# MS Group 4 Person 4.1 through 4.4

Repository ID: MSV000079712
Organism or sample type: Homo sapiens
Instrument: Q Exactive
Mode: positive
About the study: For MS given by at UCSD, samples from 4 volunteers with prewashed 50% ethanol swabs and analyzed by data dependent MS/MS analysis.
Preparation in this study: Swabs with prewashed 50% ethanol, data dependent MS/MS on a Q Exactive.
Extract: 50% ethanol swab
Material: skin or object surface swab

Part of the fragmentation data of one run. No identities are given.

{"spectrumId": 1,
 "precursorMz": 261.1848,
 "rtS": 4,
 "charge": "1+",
 "data": {"261.1847": 999, "205.1242": 41, "163.1135": 22, "149.0232": 190, "116.0537": 22, "78.9485": 18}}

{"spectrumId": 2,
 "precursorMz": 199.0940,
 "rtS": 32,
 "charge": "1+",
 "data": {"199.0937": 999, "191.0227": 157, "182.0838": 243, "173.0142": 194, "155.9748": 231, "155.0704": 210, "154.0862": 323, "146.9614": 259, "137.0597": 171, "135.0805": 163, "128.9508": 305, "109.0650": 174, "99.0444": 230, "95.0496": 289}}

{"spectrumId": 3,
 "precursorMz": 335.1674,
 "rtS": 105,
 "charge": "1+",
 "data": {"335.1674": 476, "304.1445": 161, "303.1412": 999}}

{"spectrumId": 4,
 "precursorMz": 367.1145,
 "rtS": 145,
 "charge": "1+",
 "data": {"351.2156": 917, "349.2055": 636, "309.1724": 714, "207.0659": 501, "137.0613": 470, "135.0802": 484, "127.0752": 456, "123.0805": 501, "109.0649": 819, "99.0445": 999, "95.0860": 520, "95.0495": 585, "89.0603": 597, "87.0454": 676}}

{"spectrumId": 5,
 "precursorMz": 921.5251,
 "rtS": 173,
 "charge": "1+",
 "data": {"921.5229": 999}}

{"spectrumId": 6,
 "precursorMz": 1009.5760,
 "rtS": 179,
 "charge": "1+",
 "data": {"1009.5755": 999, "151.0412": 6}}

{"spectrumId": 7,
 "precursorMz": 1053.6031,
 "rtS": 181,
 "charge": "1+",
 "data": {"1053.6016": 999}}

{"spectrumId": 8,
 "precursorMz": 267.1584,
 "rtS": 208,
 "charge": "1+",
 "data": {"267.1620": 999, "249.1478": 699, "233.1538": 439, "231.1379": 452, "145.1011": 481, "123.0805": 438, "121.1013": 499, "109.0649": 489, "107.0858": 630, "99.0444": 748, "97.0651": 456, "95.0860": 603, "93.0704": 487, "81.0704": 458}}

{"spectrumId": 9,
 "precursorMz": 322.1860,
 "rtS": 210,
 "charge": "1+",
 "data": {"305.1792": 901, "287.1685": 521, "157.0494": 870, "149.0961": 505, "146.9816": 618, "135.0804": 999, "125.0963": 515, "123.0807": 581, "111.0807": 515, "109.0650": 538, "107.0858": 581, "99.0444": 603, "95.0860": 635, "95.0497": 696}}

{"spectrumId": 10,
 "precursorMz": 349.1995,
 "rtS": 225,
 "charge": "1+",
 "data": {"349.1984": 999, "333.2112": 60, "315.1952": 30, "149.0982": 34, "135.0822": 31, "125.0962": 60, "123.0806": 33, "121.1014": 31, "109.0651": 41, "107.0871": 34, "99.0444": 58, "95.0860": 38, "93.0713": 38, "81.0712": 29}}

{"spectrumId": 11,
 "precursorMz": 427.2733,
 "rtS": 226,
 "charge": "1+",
 "data": {"275.1277": 775, "211.0972": 621, "133.1028": 608, "127.0756": 585, "125.0961": 987, "123.0806": 626, "123.0443": 671, "109.0663": 595, "107.0858": 779, "99.0444": 971, "95.0860": 617, "95.0496": 656, "93.0704": 999, "89.0602": 781}}

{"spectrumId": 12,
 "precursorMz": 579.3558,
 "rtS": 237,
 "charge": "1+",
 "data": {"579.3514": 999, "561.3499": 44, "521.3092": 49, "463.2679": 68, "437.2520": 41, "229.1428": 62, "167.0703": 59, "125.0961": 70, "123.0806": 54, "109.1016": 49, "109.0650": 51, "107.0860": 52, "93.0705": 42, "89.0602": 79}}

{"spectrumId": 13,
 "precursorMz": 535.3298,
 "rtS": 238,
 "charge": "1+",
 "data": {"535.3285": 999, "517.3189": 42, "477.2828": 38, "419.2430": 49, "379.2110": 33, "335.1822": 36, "309.1669": 67, "251.1253": 37, "227.1300": 34, "137.0599": 56, "125.0965": 61, "123.0807": 34, "107.0859": 40, "93.0702": 32}}

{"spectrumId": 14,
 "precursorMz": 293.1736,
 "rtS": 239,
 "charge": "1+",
 "data": {"293.1773": 999, "275.2047": 313, "275.1681": 261, "147.1167": 308, "133.1012": 295, "123.0806": 319, "119.0858": 302, "109.0651": 283, "107.0859": 435, "105.0702": 302, "99.0445": 412, "95.0859": 385, "93.0703": 377, "81.0705": 366}}

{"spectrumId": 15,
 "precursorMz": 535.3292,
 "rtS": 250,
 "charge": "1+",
 "data": {"535.3279": 999, "517.3156": 45, "477.2830": 95, "419.2390": 63, "393.2268": 44, "335.1825": 64, "227.1265": 45, "137.0597": 46, "125.0962": 77, "109.0653": 45, "107.0860": 55, "99.0444": 53, "95.0496": 46, "89.0602": 51}}

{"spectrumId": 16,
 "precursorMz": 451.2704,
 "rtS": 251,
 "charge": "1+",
 "data": {"451.2735": 999, "351.2135": 116, "337.1381": 168, "137.0596": 162, "125.0976": 122, "123.0806": 120, "121.1013": 111, "109.1016": 126, "109.0651": 119, "107.0858": 153, "99.0443": 145, "95.0860": 181, "93.0702": 121, "81.0703": 119}}

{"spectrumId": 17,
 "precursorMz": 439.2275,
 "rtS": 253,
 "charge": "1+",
 "data": {"439.2285": 999, "267.1246": 67, "227.1276": 89, "213.1151": 80, "211.0940": 96, "163.1117": 74, "149.0961": 75, "125.0977": 91, "109.1014": 79, "107.0858": 92, "95.0859": 127, "95.0495": 82, "93.0706": 82, "81.0705": 74}}

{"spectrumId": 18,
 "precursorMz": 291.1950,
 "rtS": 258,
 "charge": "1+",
 "data": {"275.2049": 702, "273.1892": 999, "151.1117": 606, "149.0962": 794, "147.0806": 573, "135.0805": 847, "121.1014": 594, "119.0858": 747, "109.0651": 699, "107.0858": 788, "99.0809": 634, "95.0860": 667, "93.0703": 686, "81.0705": 808}}

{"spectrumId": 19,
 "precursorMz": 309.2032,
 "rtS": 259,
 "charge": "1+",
 "data": {"291.2001": 839, "193.1223": 643, "162.0673": 947, "161.0619": 655, "145.0647": 570, "137.0596": 757, "133.0648": 999, "125.0978": 555, "123.0805": 646, "107.0859": 575, "107.0495": 656, "99.0444": 697, "95.0859": 676, "93.0703": 564}}

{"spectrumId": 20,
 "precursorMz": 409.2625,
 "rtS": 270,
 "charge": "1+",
 "data": {"409.2633": 999, "125.0962": 300, "119.0858": 176, "113.0601": 187, "109.1015": 182, "109.0651": 233, "107.0859": 264, "105.0702": 186, "99.0444": 280, "97.1016": 188, "95.0860": 344, "95.0495": 174, "93.0704": 231, "81.0704": 219}}

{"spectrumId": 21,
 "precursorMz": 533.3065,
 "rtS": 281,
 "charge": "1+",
 "data": {"333.2095": 497, "227.1314": 525, "191.1046": 701, "173.0809": 930, "125.0963": 994, "123.0807": 497, "109.1016": 517, "109.0651": 510, "107.0859": 841, "97.1017": 537, "95.0860": 999, "93.0706": 658, "89.0603": 501, "81.0704": 586}}

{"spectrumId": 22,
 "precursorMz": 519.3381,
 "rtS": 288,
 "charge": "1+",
 "data": {"519.3350": 999, "149.0595": 97, "133.1013": 62, "133.0864": 63, "125.0961": 110, "123.0806": 63, "121.1013": 67, "109.1017": 99, "107.0860": 129, "97.0653": 64, "95.0860": 111, "93.0703": 78, "89.0601": 78, "81.0704": 86}}

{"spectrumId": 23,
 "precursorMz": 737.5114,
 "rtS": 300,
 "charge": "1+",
 "data": {"737.5024": 999, "227.1273": 18, "189.1143": 11, "184.0732": 10, "149.0963": 9, "125.0962": 16, "119.0870": 9, "109.1013": 12, "107.0858": 13, "97.1015": 11, "95.0860": 10, "93.0704": 10, "89.0602": 16, "81.0704": 9}}

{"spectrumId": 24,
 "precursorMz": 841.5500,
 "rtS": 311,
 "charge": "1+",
 "data": {"841.5488": 999, "115.0755": 45}}

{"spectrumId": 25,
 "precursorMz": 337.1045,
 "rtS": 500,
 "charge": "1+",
 "data": {"337.1035": 999, "315.8884": 204, "219.8461": 54, "121.0102": 49}}
